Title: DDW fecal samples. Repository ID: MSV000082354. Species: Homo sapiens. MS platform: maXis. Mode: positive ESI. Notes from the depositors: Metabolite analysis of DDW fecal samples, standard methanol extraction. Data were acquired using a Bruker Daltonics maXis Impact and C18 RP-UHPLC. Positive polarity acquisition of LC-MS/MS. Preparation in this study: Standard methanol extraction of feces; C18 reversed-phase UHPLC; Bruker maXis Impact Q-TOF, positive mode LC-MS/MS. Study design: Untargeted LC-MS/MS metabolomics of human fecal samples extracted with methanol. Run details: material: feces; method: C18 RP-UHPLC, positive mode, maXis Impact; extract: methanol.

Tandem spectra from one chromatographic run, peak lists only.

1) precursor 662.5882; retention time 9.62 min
mzs: [662.5873,599.4363,380.3255]
intensities: [1.00,0.05,0.05]

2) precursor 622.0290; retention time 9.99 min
mzs: [622.0289,540.0063,477.9898,558.0161,475.9934,393.9706,455.9882,413.9788,415.9724,351.9588]
intensities: [1.00,0.11,0.05,0.04,0.03,0.02,0.02,0.02,0.02,0.01]

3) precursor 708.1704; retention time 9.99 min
mzs: [708.1700,357.0700,355.0705,356.0705,361.0286,432.0862,358.0738,299.0567,467.3808]
intensities: [1.00,0.03,0.02,0.02,0.02,0.02,0.01,0.01,0.01]

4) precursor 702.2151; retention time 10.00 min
mzs: [355.0703,359.0282,299.0612,356.0679,223.0631,285.0066,605.5518,225.0450,371.1012,281.0511]
intensities: [1.00,0.64,0.60,0.43,0.39,0.27,0.27,0.22,0.21,0.20]

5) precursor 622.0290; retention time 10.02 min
mzs: [622.0288,540.0058,477.9891,558.0160,475.9948,393.9714,455.9872,415.9732,541.0093,413.9772]
intensities: [1.00,0.11,0.04,0.04,0.03,0.02,0.02,0.02,0.01,0.01]

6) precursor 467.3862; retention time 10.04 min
mzs: [467.3848,465.3693]
intensities: [1.00,0.18]

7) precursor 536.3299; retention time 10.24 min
mzs: [365.1676,309.1051,253.0433,282.2801,421.2272,499.2763,366.1695,310.1134,299.3043,283.2822]
intensities: [1.00,0.67,0.50,0.24,0.20,0.19,0.19,0.16,0.12,0.11]

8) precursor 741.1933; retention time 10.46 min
mzs: [299.0612,359.0294,149.0446,262.2545,239.0956,167.0556,415.0389,281.0529,225.0430,300.0626]
intensities: [1.00,0.60,0.35,0.29,0.29,0.28,0.26,0.19,0.19,0.19]

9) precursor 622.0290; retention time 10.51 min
mzs: [622.0284,540.0056,477.9886,558.0162,475.9933,393.9710,455.9867,413.9756,415.9727,541.0100]
intensities: [1.00,0.12,0.05,0.04,0.03,0.03,0.02,0.02,0.02,0.01]

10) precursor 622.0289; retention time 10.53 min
mzs: [622.0285,540.0056,477.9898,558.0168,475.9944,393.9709,455.9879,413.9762,415.9728,331.9530]
intensities: [1.00,0.12,0.05,0.05,0.03,0.03,0.02,0.02,0.02,0.01]

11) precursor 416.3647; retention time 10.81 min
mzs: [151.0753,191.1066,152.0793,416.3655,150.0673,177.0911,123.0804,205.1228,135.0797,163.1124]
intensities: [1.00,0.20,0.16,0.14,0.12,0.07,0.05,0.04,0.03,0.02]

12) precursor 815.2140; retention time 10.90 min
mzs: [355.0715,299.0624,239.0964,359.0302,167.0547,356.0705,285.0089,225.0427,300.0633,415.0334]
intensities: [1.00,0.72,0.48,0.29,0.28,0.27,0.24,0.24,0.21,0.20]

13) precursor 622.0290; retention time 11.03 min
mzs: [622.0289,540.0059,477.9890,558.0164,475.9935,393.9711,455.9874,415.9710,413.9774,541.0076]
intensities: [1.00,0.12,0.05,0.04,0.03,0.03,0.03,0.02,0.02,0.02]

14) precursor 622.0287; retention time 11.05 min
mzs: [622.0287,540.0058,477.9894,558.0164,475.9929,393.9707,455.9878,413.9766,415.9721,541.0080]
intensities: [1.00,0.12,0.04,0.04,0.03,0.03,0.03,0.02,0.02,0.01]

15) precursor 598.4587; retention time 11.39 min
mzs: [126.0656,124.0871,207.1015,125.0759,310.3102,311.3151,127.0691,208.1058]
intensities: [1.00,0.62,0.24,0.08,0.07,0.06,0.06,0.05]

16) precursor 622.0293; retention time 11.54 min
mzs: [622.0287,540.0057,477.9892,558.0167,475.9932,393.9712,455.9886,415.9725,413.9764,541.0082]
intensities: [1.00,0.13,0.05,0.04,0.03,0.03,0.03,0.02,0.02,0.01]

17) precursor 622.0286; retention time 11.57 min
mzs: [622.0289,540.0060,477.9890,558.0160,475.9938,393.9719,455.9881,415.9723,413.9771,541.0082]
intensities: [1.00,0.12,0.05,0.04,0.03,0.03,0.02,0.02,0.02,0.02]

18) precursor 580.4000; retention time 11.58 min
mzs: [580.3979,562.3920,563.3898,564.4011,284.0891]
intensities: [1.00,0.46,0.18,0.04,0.04]

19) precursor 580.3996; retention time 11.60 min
mzs: [580.3997,562.3895,563.3926,296.0923,151.0776,284.0904]
intensities: [1.00,0.51,0.25,0.04,0.04,0.03]

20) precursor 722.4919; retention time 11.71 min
mzs: [607.3911,551.3295,663.4534,495.2666,608.3958,552.3329,664.4575,496.2671,439.2046,665.4595]
intensities: [1.00,0.89,0.88,0.70,0.44,0.38,0.37,0.21,0.12,0.10]

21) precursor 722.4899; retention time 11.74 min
mzs: [495.2662,551.3292,607.3904,663.4536,552.3306,608.3947,496.2695,664.4593,439.2039,665.4580]
intensities: [1.00,0.99,0.94,0.55,0.40,0.37,0.29,0.25,0.20,0.09]

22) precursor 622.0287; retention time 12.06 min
mzs: [622.0291,540.0062,558.0166,477.9886,475.9932,393.9713,455.9868,413.9769,415.9726,541.0097]
intensities: [1.00,0.12,0.05,0.05,0.03,0.02,0.02,0.02,0.02,0.02]

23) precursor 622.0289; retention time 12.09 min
mzs: [622.0290,540.0058,477.9897,558.0168,475.9939,455.9872,393.9705,541.0092,413.9757,415.9714]
intensities: [1.00,0.13,0.05,0.04,0.03,0.03,0.03,0.02,0.02,0.02]

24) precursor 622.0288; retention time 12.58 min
mzs: [622.0289,540.0064,477.9895,558.0159,475.9933,393.9702,455.9866,415.9728,413.9775,541.0083]
intensities: [1.00,0.13,0.05,0.04,0.03,0.03,0.02,0.02,0.02,0.02]

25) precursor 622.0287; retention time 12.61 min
mzs: [622.0286,540.0060,477.9885,558.0168,475.9930,393.9702,455.9869,413.9769,541.0082,415.9741]
intensities: [1.00,0.13,0.05,0.04,0.03,0.03,0.03,0.02,0.02,0.02]

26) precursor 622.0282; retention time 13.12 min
mzs: [622.0284,540.0049,477.9899,558.0165,393.9736,475.9948,455.9858,415.9740,413.9792,541.0056]
intensities: [1.00,0.12,0.05,0.05,0.03,0.03,0.02,0.02,0.02,0.02]

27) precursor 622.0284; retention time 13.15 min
mzs: [622.0281,540.0057,477.9884,558.0192,475.9929,393.9695,455.9877,413.9739,415.9723,541.0047]
intensities: [1.00,0.12,0.05,0.05,0.03,0.02,0.02,0.02,0.02,0.01]

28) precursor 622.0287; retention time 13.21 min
mzs: [622.0287,540.0060,477.9893,558.0166,393.9689,475.9942,455.9874,413.9776,415.9721,331.9545]
intensities: [1.00,0.12,0.04,0.04,0.03,0.02,0.02,0.02,0.02,0.01]

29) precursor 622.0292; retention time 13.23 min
mzs: [622.0289,540.0056,477.9908,558.0175,475.9933,455.9862,393.9713,413.9782,415.9738,541.0072]
intensities: [1.00,0.12,0.05,0.04,0.03,0.02,0.02,0.02,0.02,0.01]

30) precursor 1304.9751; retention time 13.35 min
mzs: [701.9623,703.9581,702.9621,1304.9799,711.9550,622.0300,704.9606,713.9622,681.9604,705.9882]
intensities: [1.00,0.39,0.15,0.12,0.07,0.07,0.05,0.05,0.03,0.02]
